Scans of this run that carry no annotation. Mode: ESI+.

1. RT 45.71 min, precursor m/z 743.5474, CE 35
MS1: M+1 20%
601.923,38;
602.539,100

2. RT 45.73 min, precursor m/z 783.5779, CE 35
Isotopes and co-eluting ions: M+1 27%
489.758,15;
502.184,76;
503.419,100;
520.722,28;
521.475,26;
554.326,21;
600.124,10;
601.451,7;
602.316,5;
655.266,8;
739.450,9;
765.542,8

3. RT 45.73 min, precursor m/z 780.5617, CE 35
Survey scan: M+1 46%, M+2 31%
319.253,25;
446.122,10;
462.403,16;
468.521,17;
500.459,77;
502.376,43;
520.287,100;
548.306,38;
597.432,32;
601.446,26;
613.387,12;
639.292,14;
640.312,19;
697.315,87;
736.185,6;
737.246,11

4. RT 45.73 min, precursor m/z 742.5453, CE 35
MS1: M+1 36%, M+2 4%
601.439,100

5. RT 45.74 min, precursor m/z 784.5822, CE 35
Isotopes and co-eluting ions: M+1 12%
285.215,16;
338.117,6;
387.268,40;
392.234,7;
448.240,27;
502.603,12;
503.482,74;
504.448,43;
520.366,59;
521.501,30;
522.348,100;
551.984,13;
574.434,15;
599.271,13;
601.496,18;
637.366,16;
642.991,9;
643.636,20;
671.318,29;
700.692,37;
714.417,18;
741.731,61;
750.117,32;
767.100,6

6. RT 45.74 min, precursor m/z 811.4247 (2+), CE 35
666.197,10;
666.948,4;
680.243,39;
680.997,13;
722.859,9;
736.928,100;
788.536,23;
793.678,6;
802.156,4;
1066.415,5;
1164.554,7;
1165.496,15;
1166.485,6;
1222.464,7

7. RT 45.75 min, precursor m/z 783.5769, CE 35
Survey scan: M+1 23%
444.392,6;
456.938,7;
502.252,79;
503.276,100;
519.143,9;
520.439,19;
521.480,14;
522.305,6;
558.813,7;
600.593,33;
601.473,6;
603.632,9;
613.782,9;
633.794,22;
661.486,4;
724.041,7;
737.281,10;
739.297,9;
761.463,12;
765.036,6

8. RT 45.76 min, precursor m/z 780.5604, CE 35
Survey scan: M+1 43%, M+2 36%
325.005,25;
424.846,19;
436.332,9;
441.711,6;
451.940,28;
454.924,15;
467.709,12;
500.512,100;
502.406,70;
518.105,87;
520.241,66;
548.068,90;
548.841,97;
597.577,43;
613.706,12;
623.374,17;
697.392,12;
735.347,12;
737.516,6;
758.851,16;
762.721,14

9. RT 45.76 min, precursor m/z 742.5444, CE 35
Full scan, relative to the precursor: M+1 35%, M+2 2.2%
601.533,100

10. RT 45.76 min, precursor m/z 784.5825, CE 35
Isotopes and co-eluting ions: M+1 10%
319.318,5;
321.267,11;
385.827,5;
485.164,16;
502.331,24;
503.376,100;
504.441,82;
505.538,33;
506.704,9;
510.945,5;
521.320,79;
522.279,4;
553.283,26;
599.409,9;
601.481,7;
627.534,5;
642.242,5;
643.326,87;
723.529,8;
725.479,7;
735.433,5;
752.752,25

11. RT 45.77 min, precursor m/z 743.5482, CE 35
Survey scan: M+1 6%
602.357,100

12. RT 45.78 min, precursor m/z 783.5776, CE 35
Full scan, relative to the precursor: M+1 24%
353.220,18;
502.225,100;
503.382,75;
521.435,33;
563.807,32;
574.472,23;
658.999,23;
671.549,7;
685.624,8;
688.306,9;
724.398,9;
739.170,9;
765.685,37

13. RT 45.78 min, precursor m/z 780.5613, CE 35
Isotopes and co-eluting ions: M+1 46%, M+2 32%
319.318,7;
321.260,4;
339.280,7;
366.947,7;
443.277,32;
481.251,16;
500.171,31;
500.836,9;
502.350,100;
518.265,9;
520.401,33;
532.358,4;
548.529,100;
564.305,5;
597.210,24;
599.168,8;
600.206,17;
608.552,26;
618.847,16;
736.460,13;
737.493,22;
759.110,23;
762.638,13;
763.268,8;
764.120,26

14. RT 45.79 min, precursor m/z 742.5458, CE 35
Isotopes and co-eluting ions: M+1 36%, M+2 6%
601.398,100

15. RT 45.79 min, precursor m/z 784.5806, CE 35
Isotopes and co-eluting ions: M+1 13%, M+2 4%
275.132,14;
409.336,18;
443.430,100;
444.698,12;
502.145,63;
503.236,27;
504.487,87;
506.343,27;
514.283,54;
521.101,91;
522.534,95;
526.426,58;
553.164,43;
553.969,81;
555.959,28;
559.782,16;
599.551,45;
601.668,15;
623.469,57;
627.312,14;
637.592,68;
643.041,42;
646.075,14;
663.466,72;
684.551,32;
723.354,11;
725.668,10;
741.644,30;
766.694,14

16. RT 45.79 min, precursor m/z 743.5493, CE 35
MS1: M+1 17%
601.537,16;
602.442,100

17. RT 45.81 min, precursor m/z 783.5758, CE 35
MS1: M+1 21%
441.384,12;
447.329,7;
502.320,72;
503.216,100;
520.402,28;
521.423,49;
600.346,15;
661.320,19

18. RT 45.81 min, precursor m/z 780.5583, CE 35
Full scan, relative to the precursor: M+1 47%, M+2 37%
319.276,10;
412.721,22;
425.380,5;
457.359,7;
472.480,10;
481.151,15;
493.199,4;
500.372,44;
502.343,100;
518.587,19;
520.346,10;
582.334,10;
609.480,5;
618.795,5;
638.421,7;
639.507,15;
642.563,7;
697.296,15;
722.757,26;
737.179,34;
748.625,10;
762.818,24

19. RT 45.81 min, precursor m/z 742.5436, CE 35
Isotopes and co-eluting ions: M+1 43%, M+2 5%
601.444,100

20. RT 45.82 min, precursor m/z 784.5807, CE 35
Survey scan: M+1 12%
310.167,10;
500.377,10;
502.611,26;
503.609,100;
504.381,48;
520.193,8;
521.383,7;
522.553,12;
531.224,11;
551.395,6;
553.423,22;
554.023,54;
599.526,8;
637.371,33;
643.402,55;
671.260,18;
709.289,15;
738.811,17;
748.537,6;
749.640,33;
766.457,8

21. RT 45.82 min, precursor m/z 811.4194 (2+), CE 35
665.950,7;
666.551,10;
679.757,8;
680.452,53;
722.993,15;
728.143,5;
736.799,100;
737.479,35;
788.492,23;
793.609,9;
802.190,5;
1065.417,4;
1066.463,8;
1164.441,8;
1165.511,18;
1166.550,6;
1222.597,10

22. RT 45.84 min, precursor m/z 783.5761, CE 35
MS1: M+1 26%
334.377,11;
461.698,23;
474.881,20;
500.536,35;
501.166,8;
502.465,66;
503.429,100;
520.713,51;
521.582,58;
599.687,8;
600.482,8;
642.455,18;
659.142,10;
709.200,5

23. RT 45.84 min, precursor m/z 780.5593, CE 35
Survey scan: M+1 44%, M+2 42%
299.242,13;
331.127,9;
457.373,15;
500.387,100;
502.529,98;
518.484,40;
520.455,41;
548.586,90;
597.661,28;
598.491,11;
601.760,21;
639.193,18;
647.342,35;
697.267,53;
718.529,88;
737.453,33;
762.142,9

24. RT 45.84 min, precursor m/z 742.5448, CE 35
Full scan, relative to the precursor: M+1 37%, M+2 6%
601.398,100

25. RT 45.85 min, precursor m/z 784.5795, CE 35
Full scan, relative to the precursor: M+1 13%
330.700,17;
387.411,7;
485.070,18;
502.526,49;
503.570,50;
504.765,43;
520.426,16;
521.441,60;
522.360,82;
540.496,6;
553.564,90;
572.452,5;
599.277,40;
601.462,12;
625.474,13;
643.510,100;
710.415,12;
748.352,15;
750.305,10;
766.413,27

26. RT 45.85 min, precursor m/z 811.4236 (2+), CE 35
666.259,17;
667.023,5;
680.383,66;
723.015,16;
727.860,5;
736.780,100;
737.484,32;
788.303,20;
789.012,10;
793.887,6;
1066.458,9;
1164.617,8;
1165.562,21;
1166.508,6;
1222.555,10

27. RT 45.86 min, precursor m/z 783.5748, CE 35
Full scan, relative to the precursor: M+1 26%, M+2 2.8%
405.832,11;
502.297,100;
503.238,10;
520.906,80;
521.577,55;
556.251,18;
598.653,16;
599.355,9;
599.999,10;
637.650,12;
642.531,43;
765.176,8

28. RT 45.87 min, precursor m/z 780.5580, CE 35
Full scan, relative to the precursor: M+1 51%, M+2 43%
304.839,15;
364.340,8;
438.339,29;
499.047,15;
500.282,100;
502.321,91;
518.250,43;
520.372,12;
540.152,14;
542.226,50;
543.354,10;
547.982,35;
572.301,12;
595.310,13;
597.147,5;
613.410,5;
618.885,4;
689.770,10;
697.235,6;
737.008,46;
744.352,24;
759.628,20;
762.386,12;
764.440,34

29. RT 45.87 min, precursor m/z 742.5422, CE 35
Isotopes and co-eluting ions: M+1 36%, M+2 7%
601.433,100

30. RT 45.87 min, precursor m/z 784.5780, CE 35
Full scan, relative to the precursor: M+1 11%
278.205,6;
502.467,12;
503.401,100;
504.363,29;
520.315,7;
521.538,43;
522.437,28;
541.346,12;
553.465,20;
554.235,46;
643.521,86;
661.773,25;
688.348,28;
725.299,4;
735.892,22;
739.044,22;
762.146,12;
766.492,54

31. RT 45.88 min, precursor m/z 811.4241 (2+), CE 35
666.193,9;
680.254,46;
681.100,11;
723.042,14;
736.896,100;
737.946,5;
788.559,18;
793.702,6;
794.616,4;
1066.499,7;
1164.538,8;
1165.534,15;
1166.591,5;
1222.619,9

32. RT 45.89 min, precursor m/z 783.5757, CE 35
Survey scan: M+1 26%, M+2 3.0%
369.217,7;
502.278,90;
503.437,15;
520.136,100;
521.085,29;
599.381,5;
600.561,6;
619.285,20;
621.212,39;
641.987,5;
677.877,18;
701.342,34;
766.232,11

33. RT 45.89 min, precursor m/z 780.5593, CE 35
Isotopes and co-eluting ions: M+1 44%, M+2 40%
308.908,5;
319.175,10;
352.844,10;
425.422,10;
438.408,7;
443.353,6;
445.866,10;
455.202,6;
500.415,100;
502.558,64;
517.633,8;
518.262,39;
520.367,50;
572.244,19;
599.372,8;
605.434,21;
617.755,20;
641.696,35;
737.514,45

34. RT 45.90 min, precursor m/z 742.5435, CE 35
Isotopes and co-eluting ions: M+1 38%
601.417,100

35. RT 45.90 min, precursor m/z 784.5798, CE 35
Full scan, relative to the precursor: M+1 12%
456.139,10;
458.873,10;
499.323,6;
502.590,38;
503.462,76;
504.491,69;
520.174,20;
521.419,59;
522.362,17;
553.446,100;
571.001,9;
574.750,16;
599.290,11;
601.153,15;
608.839,6;
642.992,12;
643.678,31;
666.310,7;
670.322,42;
752.991,11;
764.822,20;
767.306,14

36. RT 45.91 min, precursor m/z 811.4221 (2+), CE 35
666.388,13;
667.056,5;
680.027,25;
680.636,46;
722.800,11;
723.408,6;
728.529,4;
736.781,100;
737.464,34;
788.350,17;
788.993,7;
793.639,13;
802.211,7;
995.462,4;
1065.501,4;
1066.460,7;
1164.466,9;
1165.503,18;
1166.496,8;
1222.482,10

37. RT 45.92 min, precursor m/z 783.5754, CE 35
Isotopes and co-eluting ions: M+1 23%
319.324,9;
376.344,24;
443.765,12;
464.289,17;
465.493,15;
502.511,100;
503.351,66;
520.410,72;
521.515,77;
600.418,17;
620.276,17;
621.355,10;
642.102,10;
724.413,15

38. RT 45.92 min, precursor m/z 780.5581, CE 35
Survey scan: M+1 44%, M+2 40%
379.353,11;
472.763,14;
500.357,100;
502.378,48;
518.364,15;
520.255,68;
520.856,5;
548.722,43;
551.649,7;
572.649,8;
597.542,15;
601.372,19;
634.770,9;
639.150,5;
639.892,10;
718.558,4;
720.443,9;
737.309,25;
759.117,23

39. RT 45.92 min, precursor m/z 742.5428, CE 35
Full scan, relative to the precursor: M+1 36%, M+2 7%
601.419,100

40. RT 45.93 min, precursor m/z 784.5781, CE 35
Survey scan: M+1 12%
263.243,8;
369.383,11;
401.237,6;
502.439,64;
503.253,85;
504.389,44;
505.054,25;
521.309,8;
522.459,43;
553.589,100;
558.181,9;
563.787,32;
575.398,8;
589.094,12;
599.422,25;
641.052,33;
643.275,54;
671.021,14;
720.956,35;
766.907,7

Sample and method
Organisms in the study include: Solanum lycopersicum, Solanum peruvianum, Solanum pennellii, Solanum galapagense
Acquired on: LTQ-FT (Thermo Fisher Scientific)
Sample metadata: tissue: fruit; organism: Solanum peruvianum; cultivar: LA0372
Study: Comparison of fruit metabolites among tomato varieties 2
